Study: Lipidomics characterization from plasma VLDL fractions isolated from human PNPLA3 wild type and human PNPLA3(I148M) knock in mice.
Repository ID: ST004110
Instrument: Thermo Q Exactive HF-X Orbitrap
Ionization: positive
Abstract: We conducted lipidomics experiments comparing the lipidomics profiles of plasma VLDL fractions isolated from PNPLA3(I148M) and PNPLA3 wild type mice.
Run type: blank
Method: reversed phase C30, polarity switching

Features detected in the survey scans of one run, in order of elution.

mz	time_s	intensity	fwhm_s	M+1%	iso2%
605.599	621	1.4e5	63	-	-
730.653	621	1.4e5	51	-	-
279.158	621	1.3e5	11	-	-
295.213	621	1.2e5	26	-	-
756.261	621	1.3e5	8	-	-
291.254	621	1.2e5	59	-	-
747.187	621	1.2e5	6	-	-
660.608	623	3.0e5	35	-	-
266.196	625	1.3e5	16	-	-
480.550	626	1.3e5	6	-	-
356.285	626	1.2e5	26	-	-
778.228	627	2.8e5	7	60	49
495.480	627	1.3e5	4	-	-
283.188	629	1.2e5	11	-	-
528.499	629	1.8e5	63	-	-
202.016	632	1.3e5	76	-	-
531.408	635	3.6e5	11	-	-
553.390	635	1.3e5	6	-	-
702.648	637	1.9e5	4	-	-
226.130	637	1.6e5	250	-	-
323.183	637	1.2e5	42	-	-
764.198	639	2.0e5	6	-	-
910.256	640	1.6e5	6	54	-
820.599	640	1.3e5	104	-	-
340.332	640	1.2e5	48	-	-
705.591	643	3.7e5	44	59	-
771.672	644	1.6e5	46	-	-
293.172	644	1.4e5	53	-	-
400.321	644	1.4e5	34	-	-
338.217	644	1.4e5	9	-	-
730.653	644	1.2e5	4	-	-
204.117	645	1.5e5	187	-	-
215.175	646	1.3e5	56	-	-
279.106	650	1.3e5	21	-	-
561.572	650	1.3e5	57	-	-
663.640	651	3.9e5	37	45	-
311.256	652	1.4e5	53	-	-
238.064	660	1.4e5	57	-	-
260.135	661	1.4e5	41	-	-
231.159	662	1.3e5	60	-	-
333.240	663	1.7e5	46	-	-
265.239	663	1.7e5	178	-	-
280.176	663	1.6e5	172	-	-
279.158	663	1.4e5	85	-	-
240.190	663	1.4e5	16	-	-
266.197	663	1.3e5	22	-	-
889.233	664	2.2e5	4	-	-
224.880	664	1.5e5	24	-	-
313.162	664	1.4e5	34	-	-
995.308	665	4.3e5	7	101	73
966.292	665	3.9e5	8	80	65
371.101	665	3.0e5	8	-	-
415.127	665	2.5e5	7	-	-
355.070	665	2.5e5	4	-	-
890.234	665	2.3e5	5	61	-
341.109	665	2.0e5	10	-	-
231.313	665	1.4e5	4	-	-
385.292	665	1.3e5	56	-	-
512.301	665	1.3e5	9	-	-
445.120	666	2.0e5	9	-	-
339.177	666	1.9e5	146	-	-
231.062	666	1.7e5	5	-	-
295.213	666	1.3e5	42	-	-
268.102	666	1.3e5	12	-	-
230.175	666	1.3e5	35	-	-
378.358	667	1.7e5	112	-	-
243.043	667	1.3e5	54	-	-
429.319	667	1.3e5	33	-	-
537.500	667	1.3e5	38	-	-
251.125	667	1.7e5	201	-	-
404.331	667	1.3e5	16	-	-
337.234	668	1.2e5	38	-	-
681.594	669	1.6e5	55	-	-
293.209	669	1.3e5	4	-	-
671.609	670	1.9e5	31	46	-
203.150	671	1.3e5	41	-	-
730.654	672	1.4e5	36	-	-
214.180	672	1.3e5	19	-	-
507.471	674	1.3e5	5	-	-
288.922	677	1.5e5	155	-	-
293.172	677	1.3e5	30	-	-
400.321	677	1.2e5	5	-	-
301.162	678	1.7e5	137	-	-
544.457	679	1.8e5	6	-	-
344.176	679	1.7e5	115	-	-
266.173	679	1.3e5	6	-	-
307.249	679	1.3e5	43	-	-
228.146	679	1.3e5	28	-	-
224.150	681	1.4e5	42	-	-
265.177	682	1.2e5	9	-	-
610.577	683	2.2e5	10	-	-
221.176	684	1.3e5	49	-	-
523.511	684	1.2e5	11	-	-
240.170	685	1.3e5	29	-	-
540.536	686	3.0e5	30	-	-
283.213	686	1.5e5	158	-	-
231.135	686	1.4e5	126	-	-
293.270	686	1.5e5	72	-	-
287.146	686	1.3e5	38	-	-
834.221	690	1.5e5	4	-	-
786.685	691	1.3e5	30	-	-
211.097	691	1.2e5	8	-	-
204.117	692	1.4e5	28	-	-
215.175	692	1.2e5	15	-	-
541.539	694	1.4e5	23	-	-
255.145	694	1.4e5	51	-	-
295.249	694	1.2e5	8	-	-
311.256	695	1.5e5	53	-	-
537.500	696	1.2e5	9	-	-
339.139	702	1.7e5	98	-	-
329.005	702	1.3e5	61	-	-
414.270	702	1.2e5	29	-	-
207.085	702	1.2e5	15	-	-
281.122	703	1.4e5	94	-	-
523.511	703	1.3e5	17	-	-
830.279	703	1.2e5	4	-	-
508.582	704	1.7e5	11	-	-
733.551	704	1.6e5	11	-	-
231.135	704	1.5e5	35	-	-
333.240	704	1.3e5	29	-	-
248.135	704	1.2e5	196	-	-
353.155	705	1.3e5	34	-	-
852.248	706	2.1e5	6	-	-
270.156	708	1.2e5	65	-	-
853.247	709	1.6e5	5	66	-
476.306	709	1.5e5	51	-	-
209.165	709	1.4e5	298	-	-
695.667	709	1.3e5	4	-	-
409.312	709	1.3e5	33	-	-
537.500	710	1.4e5	13	-	-
293.172	711	1.3e5	13	-	-
984.275	712	1.5e5	9	-	-
290.234	713	1.6e5	327	-	-
356.285	713	1.5e5	72	-	-
405.125	713	1.5e5	83	-	-
204.124	713	1.3e5	36	-	-
283.188	713	1.2e5	51	-	-
283.080	714	1.7e5	159	-	-
266.173	715	1.2e5	34	-	-
203.150	715	1.2e5	9	-	-
309.130	716	1.6e5	198	-	-
452.358	716	1.5e5	53	-	-
279.106	716	1.3e5	45	-	-
820.600	716	1.3e5	17	-	-
255.218	716	1.3e5	81	-	-
295.213	716	1.5e5	9	-	-
308.243	716	1.4e5	198	-	-
534.544	716	1.3e5	41	-	-
619.596	716	1.3e5	23	-	-
313.162	717	1.4e5	46	-	-
309.203	718	1.6e5	122	-	-
224.150	718	1.4e5	20	-	-
710.616	719	5.0e5	21	-	-
224.876	720	2.0e5	50	-	-
318.300	720	1.4e5	16	-	-
227.212	720	1.2e5	7	-	-
787.708	721	2.3e5	21	-	-
237.096	721	2.0e5	81	-	-
387.345	721	1.9e5	14	-	-
681.580	721	1.8e5	8	-	-
231.120	721	1.7e5	60	-	-
222.135	721	1.4e5	75	-	-
756.680	722	2.8e5	24	-	-
266.196	722	1.4e5	9	-	-
725.578	722	1.4e5	4	-	-
319.033	722	1.3e5	11	-	-
313.117	722	1.3e5	11	-	-
378.358	722	1.2e5	14	-	-
728.674	723	5.0e5	20	-	-
769.692	723	4.8e5	22	-	-
744.702	723	4.5e5	19	-	-
860.765	723	4.3e5	19	-	-
758.677	723	3.7e5	11	-	-
800.726	723	3.2e5	20	63	-
758.714	723	2.9e5	28	60	-
279.181	723	1.7e5	168	-	-
684.640	723	1.7e5	16	-	-
294.228	723	1.7e5	422	-	-
204.159	723	1.5e5	251	-	-
287.146	723	1.2e5	9	-	-
759.677	723	3.1e5	29	-	-
710.715	723	2.4e5	4	-	-
799.723	723	2.1e5	23	-	-
233.154	723	1.8e5	12	-	-
753.662	723	1.7e5	6	-	-
1392.222	723	1.5e5	12	-	-
338.217	723	1.4e5	58	-	-
755.677	724	4.4e5	23	-	-
815.714	724	2.9e5	21	-	-
317.157	724	1.7e5	212	-	-
213.171	724	1.6e5	104	-	-
508.582	725	4.5e5	7	42	-
814.714	725	2.9e5	27	-	-
750.723	725	2.8e5	18	-	-
772.693	725	2.4e5	21	-	-
297.167	725	1.9e5	163	-	-
240.153	725	1.6e5	220	-	-
214.180	725	1.5e5	10	-	-
716.667	725	1.5e5	13	-	-
307.249	725	1.4e5	10	-	-
798.720	726	4.9e5	18	-	-
232.112	726	2.0e5	72	-	-
749.725	726	1.6e5	16	-	-
776.697	726	1.6e5	14	-	-
700.636	727	3.6e5	20	-	-
723.708	727	3.1e5	19	-	-
668.666	727	2.8e5	16	-	-
664.643	727	2.0e5	52	-	-
710.695	727	1.7e5	4	-	-
281.172	727	1.6e5	195	-	-
271.176	727	1.5e5	12	-	-
537.500	727	1.5e5	20	-	-
400.321	728	1.3e5	5	-	-
203.150	728	1.3e5	8	-	-
308.243	728	1.2e5	12	-	-
778.751	729	1.5e5	11	-	-
648.649	730	3.5e5	21	-	-
706.594	730	2.8e5	25	-	-
422.384	730	1.8e5	23	-	-
407.335	730	1.7e5	60	-	-
279.106	730	1.6e5	59	-	-
255.218	730	1.4e5	11	-	-
1372.252	730	1.2e5	9	-	-
839.793	731	1.8e5	18	-	-
345.188	731	1.8e5	96	-	-
534.544	731	1.4e5	6	-	-
266.173	731	1.4e5	7	-	-
322.186	731	1.3e5	5	-	-
753.719	732	3.4e5	20	-	-
710.716	732	1.6e5	7	-	-
256.191	732	1.5e5	47	-	-
724.706	733	2.2e5	20	-	-
453.398	733	1.9e5	81	-	-
385.292	733	1.8e5	3	-	-
327.202	733	1.7e5	81	-	-
248.187	733	1.5e5	6	-	-
289.162	733	1.6e5	339	-	-
681.580	733	1.5e5	11	-	-
791.592	733	1.4e5	8	-	-
313.117	733	1.3e5	11	-	-
666.693	733	1.2e5	12	-	-
556.530	734	2.5e5	30	-	-
999.870	734	2.2e5	13	-	-
405.125	734	2.1e5	136	-	-
392.288	734	1.4e5	5	-	-
211.092	734	1.2e5	13	-	-
754.722	735	2.0e5	21	-	-
260.135	735	1.9e5	61	-	-
283.213	735	1.7e5	12	-	-
226.130	735	1.6e5	13	-	-
1069.326	736	4.2e5	7	84	98
542.426	736	1.9e5	114	-	-
277.069	736	1.8e5	7	-	-
512.301	736	1.4e5	14	-	-
321.264	736	1.2e5	10	-	-
1040.311	737	3.5e5	5	94	65
258.156	737	1.5e5	127	-	-
337.234	737	1.5e5	51	-	-
251.125	737	1.4e5	4	-	-
228.145	737	1.3e5	7	-	-
249.567	737	1.3e5	5	-	-
309.130	738	1.6e5	64	-	-
684.203	738	1.6e5	7	-	-
248.135	738	1.6e5	15	-	-
207.149	738	1.4e5	34	-	-
804.605	738	1.4e5	9	-	-
243.019	739	1.8e5	36	-	-
820.599	739	1.7e5	16	-	-
673.529	739	1.7e5	13	-	-
329.005	739	1.5e5	16	-	-
429.319	739	1.2e5	8	-	-
204.159	740	1.3e5	31	-	-
489.478	741	1.4e5	10	-	-
225.196	741	1.3e5	11	-	-
567.492	742	2.7e5	166	-	-
209.165	742	1.4e5	24	-	-
275.277	743	1.7e5	20	-	-
245.172	743	1.3e5	19	-	-
308.243	745	1.3e5	35	-	-
577.127	746	1.9e5	3	-	-
832.241	746	1.2e5	10	-	-
415.127	747	2.1e5	15	-	-
257.172	747	1.7e5	118	-	-
254.169	747	1.5e5	8	-	-
216.146	747	1.5e5	35	-	-
356.285	747	1.5e5	12	-	-
681.595	747	1.5e5	10	-	-
293.208	747	1.5e5	28	-	-
327.008	747	1.4e5	30	-	-
313.162	747	1.3e5	32	-	-
430.364	747	1.2e5	16	-	-
820.600	748	1.3e5	8	-	-
414.270	748	1.3e5	37	-	-
204.124	748	1.3e5	14	-	-
834.615	749	1.4e5	21	-	-
268.102	749	1.2e5	8	-	-
307.249	749	1.5e5	29	-	-
408.332	749	1.4e5	21	-	-
733.550	749	1.4e5	17	-	-
201.008	749	1.2e5	7	-	-
240.145	751	1.8e5	284	-	-
786.685	751	1.3e5	19	-	-
339.214	751	1.3e5	10	-	-
549.482	752	2.4e5	200	-	-
295.249	752	1.5e5	5	-	-
240.190	752	1.4e5	21	-	-
255.145	753	1.6e5	22	-	-
279.157	753	1.3e5	18	-	-
725.688	754	1.4e5	15	-	-
392.313	755	1.8e5	48	-	-
251.125	755	1.6e5	24	-	-
277.202	755	1.3e5	15	-	-
228.145	755	1.3e5	14	-	-
546.285	755	1.2e5	11	-	-
240.170	756	1.3e5	14	-	-
804.604	756	1.2e5	13	-	-
293.172	758	1.4e5	21	-	-
404.331	758	1.4e5	8	-	-
203.139	759	1.9e5	170	-	-
213.171	759	1.5e5	38	-	-
378.358	759	1.4e5	22	-	-
517.256	759	1.3e5	28	-	-
747.680	760	2.0e5	36	-	-
309.203	760	1.6e5	49	-	-
307.031	760	1.5e5	12	-	-
211.097	760	1.2e5	12	-	-
645.498	761	1.9e5	128	-	-
313.117	761	1.3e5	17	-	-
222.135	761	1.2e5	16	-	-
465.396	762	2.4e5	40	-	-
293.270	762	1.4e5	20	-	-
204.124	762	1.3e5	7	-	-
339.373	763	1.4e5	45	-	-
791.593	764	1.4e5	11	-	-
266.196	764	1.4e5	27	-	-
651.567	765	4.2e5	23	49	-
277.069	765	1.7e5	22	-	-
321.264	765	1.4e5	12	-	-
409.312	765	1.4e5	31	-	-
266.173	765	1.3e5	18	-	-
257.161	765	1.9e5	257	-	-
310.235	765	1.3e5	15	-	-
227.212	765	1.2e5	6	-	-
302.234	766	1.7e5	38	-	-
429.319	766	1.3e5	5	-	-
329.005	766	1.3e5	21	-	-
466.404	767	2.8e5	41	-	-
420.332	768	1.6e5	49	-	-
248.135	768	1.5e5	58	-	-
725.688	768	1.5e5	18	-	-
908.239	768	1.4e5	4	-	-
224.873	769	1.4e5	10	-	-
215.175	769	1.4e5	11	-	-
287.146	769	1.4e5	24	-	-
291.253	769	1.4e5	7	-	-
353.155	769	1.4e5	35	-	-
476.306	770	1.6e5	18	-	-
681.595	770	1.5e5	11	-	-
647.645	770	1.4e5	4	-	-
252.145	771	1.8e5	86	-	-
233.153	771	1.6e5	60	-	-
255.075	771	1.4e5	23	-	-
279.158	771	1.4e5	6	-	-
339.214	771	1.3e5	9	-	-
366.139	772	1.8e5	97	-	-
283.213	772	1.8e5	9	-	-
534.544	772	1.4e5	46	-	-
228.146	772	1.3e5	7	-	-
429.319	773	1.4e5	10	-	-
764.539	773	1.2e5	11	-	-
733.507	774	3.9e5	18	46	-
777.550	774	2.6e5	19	-	-
778.555	774	2.2e5	12	-	-
295.249	774	1.6e5	34	-	-
512.301	774	1.6e5	15	-	-
408.332	774	1.5e5	23	-	-
201.008	774	1.4e5	23	-	-
222.135	774	1.2e5	8	-	-
1348.886	775	3.6e5	13	-	-
721.622	775	2.4e5	17	-	-
700.641	775	2.4e5	23	-	-
765.537	775	2.2e5	18	-	-
325.198	775	2.0e5	195	-	-
248.124	775	1.8e5	278	-	-
280.176	775	1.4e5	34	-	-
364.305	775	1.3e5	8	-	-
701.410	777	3.6e5	22	58	-
224.872	777	1.8e5	24	-	-
209.165	777	1.3e5	6	-	-
218.108	777	1.3e5	7	-	-
776.545	778	4.9e5	19	-	-
792.543	778	3.7e5	17	59	-
1347.883	778	3.4e5	14	-	-
722.502	778	3.0e5	21	-	-
750.524	778	2.4e5	23	-	-
834.573	778	2.3e5	23	-	-
385.292	778	1.7e5	54	-	-
803.500	778	1.4e5	8	-	-
699.640	779	3.8e5	18	-	-
721.507	779	4.7e5	22	-	-
